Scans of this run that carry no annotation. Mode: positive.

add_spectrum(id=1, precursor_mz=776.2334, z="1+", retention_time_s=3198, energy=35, mz_array=[265.147,267.105,281.175,371.118,428.865,445.049,502.873,689.678,715.769,731.564,740.275,757.589,758.633,759.316], intensity_array=[19,23,71,38,52,47,93,23,34,22,100,47,17,49])

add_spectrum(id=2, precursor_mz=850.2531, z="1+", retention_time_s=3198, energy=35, mz_array=[267.098,281.009,341.180,355.048,370.893,428.893,502.929,576.360,789.493,791.494,792.447,814.540,831.686,832.496], intensity_array=[48,77,27,100,36,40,70,38,42,30,31,90,33,32])

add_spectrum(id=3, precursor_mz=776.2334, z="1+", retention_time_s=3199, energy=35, mz_array=[281.183,371.661,430.035,445.090,446.092,502.712,504.013,719.467,727.728,730.395,731.588,740.882,741.688,758.435], intensity_array=[57,32,28,34,30,59,100,29,34,39,34,88,57,64])

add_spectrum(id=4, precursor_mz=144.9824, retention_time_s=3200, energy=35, mz_array=[103.936], intensity_array=[100])

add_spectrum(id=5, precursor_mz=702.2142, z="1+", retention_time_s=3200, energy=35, mz_array=[223.023,266.973,281.187,341.134,355.090,370.946,428.955,445.089,641.521,666.390,667.132,682.869,683.588,684.399], intensity_array=[18,12,11,16,33,39,100,56,10,52,20,11,8,10])

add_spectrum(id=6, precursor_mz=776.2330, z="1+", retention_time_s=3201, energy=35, mz_array=[267.130,281.135,297.318,341.171,370.983,429.189,444.902,502.703,729.797,734.280,739.981,740.769,757.383,759.166], intensity_array=[26,85,19,33,23,32,40,98,14,18,100,59,34,30])

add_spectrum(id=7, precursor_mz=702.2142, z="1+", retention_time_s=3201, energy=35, mz_array=[282.119,355.073,371.068,372.095,425.277,429.086,430.069,445.100,445.928,503.322,643.613,657.105,667.441,684.917], intensity_array=[23,25,37,22,20,34,57,61,84,21,26,22,100,59])

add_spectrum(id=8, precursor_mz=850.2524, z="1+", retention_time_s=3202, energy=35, mz_array=[266.963,281.070,355.120,370.958,411.036,429.189,445.031,455.301,479.349,519.380,730.631,814.554,831.676,832.379], intensity_array=[22,48,74,45,19,42,34,22,22,22,18,100,19,41])

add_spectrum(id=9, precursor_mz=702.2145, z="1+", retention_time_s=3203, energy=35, mz_array=[223.168,266.962,281.156,341.123,355.058,370.972,429.111,444.945,643.495,656.402,666.092,666.810,683.677,684.419], intensity_array=[22,13,35,29,40,40,100,84,19,14,61,33,48,27])

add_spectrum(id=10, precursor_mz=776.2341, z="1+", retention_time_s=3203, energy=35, mz_array=[281.258,341.103,355.009,370.948,429.054,444.772,503.035,519.152,712.350,715.475,729.549,740.377,757.489,759.099], intensity_array=[52,24,29,20,40,28,33,21,14,22,18,100,29,26])

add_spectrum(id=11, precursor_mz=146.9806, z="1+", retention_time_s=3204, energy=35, mz_array=[105.900], intensity_array=[100])

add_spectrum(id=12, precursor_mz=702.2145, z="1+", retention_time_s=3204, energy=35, mz_array=[372.094,429.034,429.946,444.949,446.092,519.771,639.611,644.071,644.837,657.285,666.923,667.689,684.343,685.405], intensity_array=[26,39,92,28,100,19,27,29,22,38,42,85,44,51])

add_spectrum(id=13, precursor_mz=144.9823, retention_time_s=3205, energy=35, mz_array=[103.885], intensity_array=[100])

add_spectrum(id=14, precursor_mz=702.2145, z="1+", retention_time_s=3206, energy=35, mz_array=[223.207,280.963,341.010,355.162,370.950,429.033,444.892,518.857,644.622,655.572,666.062,666.707,683.603,684.742], intensity_array=[17,12,18,24,54,100,97,12,10,9,36,52,44,9])

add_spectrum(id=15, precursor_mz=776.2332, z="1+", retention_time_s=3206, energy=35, mz_array=[281.059,354.988,370.989,428.984,444.926,502.811,601.253,715.350,717.582,727.295,739.846,740.662,757.625,759.318], intensity_array=[92,21,25,42,59,100,17,18,17,23,38,65,51,27])

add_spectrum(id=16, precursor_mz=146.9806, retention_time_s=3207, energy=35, mz_array=[105.957], intensity_array=[100])

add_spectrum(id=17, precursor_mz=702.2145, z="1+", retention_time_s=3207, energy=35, mz_array=[281.187,355.152,370.983,371.998,429.059,429.939,444.914,446.007,642.505,643.596,653.221,657.629,667.609,684.695], intensity_array=[20,22,30,22,39,54,54,66,17,19,20,18,100,69])

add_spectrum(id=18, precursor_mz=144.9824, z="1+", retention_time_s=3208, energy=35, mz_array=[103.889], intensity_array=[100])

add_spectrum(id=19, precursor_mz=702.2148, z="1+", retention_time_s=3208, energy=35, mz_array=[222.875,281.195,309.149,341.045,354.950,371.324,429.064,444.855,650.070,655.683,666.432,683.159,684.042,685.321], intensity_array=[14,12,10,18,21,29,100,73,10,11,81,19,11,11])

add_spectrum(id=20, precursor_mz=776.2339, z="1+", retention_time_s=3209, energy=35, mz_array=[281.163,341.127,355.264,370.935,428.967,444.977,502.400,503.069,715.537,717.418,740.236,741.062,757.644,759.166], intensity_array=[95,34,44,36,79,49,20,80,54,21,100,22,35,41])

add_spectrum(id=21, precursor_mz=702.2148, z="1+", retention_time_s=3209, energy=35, mz_array=[281.257,341.939,370.848,372.023,428.814,430.004,444.999,445.866,651.791,657.593,667.262,667.903,684.425,685.666], intensity_array=[29,32,39,48,53,97,52,100,37,30,39,54,74,61])

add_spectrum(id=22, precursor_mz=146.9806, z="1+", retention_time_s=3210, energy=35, mz_array=[105.906], intensity_array=[100])

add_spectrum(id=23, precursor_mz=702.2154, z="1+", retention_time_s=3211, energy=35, mz_array=[223.123,267.035,281.159,297.096,355.120,370.846,429.037,444.950,641.654,665.899,666.579,667.485,683.795,684.483], intensity_array=[11,16,10,11,27,56,81,100,12,27,57,11,18,12])

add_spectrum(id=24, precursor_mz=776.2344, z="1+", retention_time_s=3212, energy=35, mz_array=[281.053,296.807,355.132,371.136,429.016,444.913,479.387,502.992,690.471,729.617,740.220,757.662,758.422,759.461], intensity_array=[45,13,27,28,37,43,14,56,14,23,100,23,20,26])

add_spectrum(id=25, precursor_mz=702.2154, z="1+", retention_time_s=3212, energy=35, mz_array=[370.943,372.128,428.892,429.523,430.154,445.018,446.031,603.614,639.036,643.468,666.972,667.793,684.461,685.585], intensity_array=[43,50,28,50,59,56,100,33,42,37,63,71,38,90])

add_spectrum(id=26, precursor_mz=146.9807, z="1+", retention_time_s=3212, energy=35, mz_array=[105.954], intensity_array=[100])

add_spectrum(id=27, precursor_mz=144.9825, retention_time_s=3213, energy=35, mz_array=[103.921], intensity_array=[100])

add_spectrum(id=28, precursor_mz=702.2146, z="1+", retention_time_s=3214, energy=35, mz_array=[207.075,223.169,267.045,281.089,297.043,355.184,371.006,429.028,444.934,613.392,665.923,666.670,682.637,683.851], intensity_array=[10,13,11,16,17,24,41,69,100,8,24,27,10,16])

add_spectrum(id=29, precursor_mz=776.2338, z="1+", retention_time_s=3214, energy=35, mz_array=[281.172,341.154,355.089,370.972,428.978,445.092,502.691,518.835,547.635,715.428,717.645,740.397,757.914,759.371], intensity_array=[58,21,23,74,51,52,80,35,19,27,22,100,23,64])

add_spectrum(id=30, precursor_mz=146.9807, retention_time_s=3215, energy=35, mz_array=[105.931], intensity_array=[100])

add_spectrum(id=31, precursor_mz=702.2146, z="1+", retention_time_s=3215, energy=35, mz_array=[356.069,370.772,372.088,428.898,429.998,445.035,446.066,502.987,603.341,629.235,667.105,667.920,684.114,685.252], intensity_array=[29,32,47,35,97,78,85,28,35,32,76,43,41,100])

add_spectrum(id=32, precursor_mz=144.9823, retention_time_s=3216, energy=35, mz_array=[103.920], intensity_array=[100])

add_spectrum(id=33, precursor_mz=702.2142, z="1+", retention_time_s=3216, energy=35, mz_array=[223.051,281.203,297.110,341.156,355.136,371.015,429.112,444.924,462.662,643.408,665.549,666.422,667.033,683.637], intensity_array=[18,19,22,32,20,49,100,93,16,22,18,55,16,41])

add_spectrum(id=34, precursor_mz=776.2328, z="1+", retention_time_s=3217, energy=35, mz_array=[281.124,341.030,354.761,371.146,428.917,445.051,502.594,687.844,727.330,740.107,740.826,757.424,758.130,758.997], intensity_array=[89,26,38,40,100,44,85,36,40,60,70,37,33,49])

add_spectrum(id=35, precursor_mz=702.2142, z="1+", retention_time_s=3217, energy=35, mz_array=[356.209,371.121,372.115,429.065,429.723,430.324,445.116,446.160,503.268,643.639,666.974,667.806,684.545,685.209], intensity_array=[27,32,29,52,33,41,40,100,26,27,61,41,35,53])

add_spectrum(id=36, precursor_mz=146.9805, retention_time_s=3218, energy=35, mz_array=[105.905], intensity_array=[100])

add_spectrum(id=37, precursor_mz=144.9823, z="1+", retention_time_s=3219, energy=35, mz_array=[103.927], intensity_array=[100])

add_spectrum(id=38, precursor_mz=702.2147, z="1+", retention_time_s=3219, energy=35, mz_array=[207.156,223.075,267.021,281.051,355.130,371.000,429.052,444.897,518.979,641.342,643.779,666.386,683.240,684.149], intensity_array=[14,15,24,15,32,54,100,75,13,16,14,81,31,34])

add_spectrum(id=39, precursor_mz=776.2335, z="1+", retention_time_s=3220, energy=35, mz_array=[281.176,341.032,354.993,371.040,429.106,502.916,518.760,599.760,715.543,739.568,740.511,757.666,758.511,759.366], intensity_array=[61,31,29,39,39,64,25,18,37,29,100,29,37,48])

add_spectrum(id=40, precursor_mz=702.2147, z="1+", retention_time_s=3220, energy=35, mz_array=[268.153,298.035,341.001,355.202,356.301,371.041,429.066,430.059,444.981,445.960,656.774,667.545,684.406,685.568], intensity_array=[18,19,18,33,17,19,23,41,31,49,36,100,60,29])

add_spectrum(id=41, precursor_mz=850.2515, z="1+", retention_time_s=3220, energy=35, mz_array=[249.164,281.258,325.174,341.145,355.196,370.777,429.128,444.749,502.849,790.515,814.059,814.934,831.400,832.601], intensity_array=[24,57,26,28,100,22,36,43,48,25,95,54,53,29])

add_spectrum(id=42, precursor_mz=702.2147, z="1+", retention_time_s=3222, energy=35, mz_array=[207.186,223.044,267.257,281.155,355.082,370.941,429.086,445.274,641.579,655.461,666.139,666.865,683.381,684.197], intensity_array=[14,15,16,34,35,57,100,65,23,17,70,39,38,18])

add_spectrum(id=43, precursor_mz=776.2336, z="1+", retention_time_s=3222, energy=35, mz_array=[281.012,341.164,355.119,370.985,429.016,502.802,519.017,673.410,715.669,739.249,740.522,757.422,758.177,759.144], intensity_array=[52,18,22,40,38,49,20,14,18,12,100,21,18,15])

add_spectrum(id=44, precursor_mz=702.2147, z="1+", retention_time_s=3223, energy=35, mz_array=[371.089,371.957,429.251,430.056,444.989,446.036,615.348,641.780,643.602,657.137,667.682,671.019,684.929,685.609], intensity_array=[38,25,34,45,61,72,24,21,25,28,100,28,69,32])

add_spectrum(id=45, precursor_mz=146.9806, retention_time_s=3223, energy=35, mz_array=[105.914,119.062], intensity_array=[100,4])

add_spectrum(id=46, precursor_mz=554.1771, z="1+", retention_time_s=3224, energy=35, mz_array=[371.036,507.157,518.925,535.561,536.434], intensity_array=[100,4,15,16,18])

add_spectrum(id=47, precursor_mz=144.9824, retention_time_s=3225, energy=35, mz_array=[103.876], intensity_array=[100])

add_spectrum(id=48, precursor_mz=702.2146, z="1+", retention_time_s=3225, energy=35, mz_array=[267.150,341.121,355.146,370.909,429.082,444.415,445.029,613.212,641.556,642.731,666.070,666.724,683.554,684.484], intensity_array=[17,17,29,81,100,14,89,27,23,13,43,58,35,29])

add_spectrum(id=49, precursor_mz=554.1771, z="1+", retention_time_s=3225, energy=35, mz_array=[267.323,325.323,371.031,372.163,467.277,491.273,492.463,505.129,509.269,519.744,520.399,522.930,536.475,537.199], intensity_array=[19,21,21,71,38,81,23,36,100,24,22,22,58,63])

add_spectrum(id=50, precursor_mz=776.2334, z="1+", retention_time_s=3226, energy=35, mz_array=[267.062,281.165,355.097,370.760,429.036,445.038,502.992,519.032,715.702,729.621,739.678,740.520,757.310,759.403], intensity_array=[19,56,22,24,62,38,54,17,25,15,37,100,26,65])

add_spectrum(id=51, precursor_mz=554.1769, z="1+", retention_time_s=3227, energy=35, mz_array=[370.948,518.882,536.158], intensity_array=[100,12,33])

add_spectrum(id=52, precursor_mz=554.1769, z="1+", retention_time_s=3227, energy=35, mz_array=[355.035,369.076,371.050,372.003,383.427,426.782,463.385,473.299,491.481,505.418,509.393,536.085,536.983,537.817], intensity_array=[13,11,29,100,20,11,12,13,36,32,52,31,77,23])

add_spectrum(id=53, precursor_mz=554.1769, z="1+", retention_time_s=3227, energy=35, mz_array=[370.948,372.000,373.044,383.278,492.505,493.394,506.287,510.493,520.940,525.179,536.780,537.677,538.481,539.294], intensity_array=[37,42,100,18,16,19,13,12,48,20,11,66,44,14])

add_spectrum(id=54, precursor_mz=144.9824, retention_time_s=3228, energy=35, mz_array=[103.926], intensity_array=[100])

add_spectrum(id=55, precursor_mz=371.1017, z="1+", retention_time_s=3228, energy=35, mz_array=[355.055], intensity_array=[100])

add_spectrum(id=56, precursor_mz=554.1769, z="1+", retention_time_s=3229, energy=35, mz_array=[370.967,518.810,535.265,536.216], intensity_array=[100,13,6,23])

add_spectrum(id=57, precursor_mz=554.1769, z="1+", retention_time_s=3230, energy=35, mz_array=[371.073,372.081,381.289,451.294,459.330,463.510,490.779,495.466,505.449,509.356,519.396,523.318,536.367,537.395], intensity_array=[22,85,14,11,10,12,13,12,34,41,42,13,51,100])

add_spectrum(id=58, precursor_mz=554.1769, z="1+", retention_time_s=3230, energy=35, mz_array=[370.861,372.142,373.036,468.202,488.974,492.104,493.181,507.331,510.710,519.714,520.876,525.378,537.420,538.370], intensity_array=[34,39,100,20,12,17,11,18,28,12,97,18,38,82])

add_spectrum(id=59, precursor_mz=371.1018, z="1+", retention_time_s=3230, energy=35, mz_array=[355.106], intensity_array=[100])

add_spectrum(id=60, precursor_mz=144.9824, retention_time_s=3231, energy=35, mz_array=[103.896], intensity_array=[100])

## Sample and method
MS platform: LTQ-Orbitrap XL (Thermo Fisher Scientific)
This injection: blank or medium control
Data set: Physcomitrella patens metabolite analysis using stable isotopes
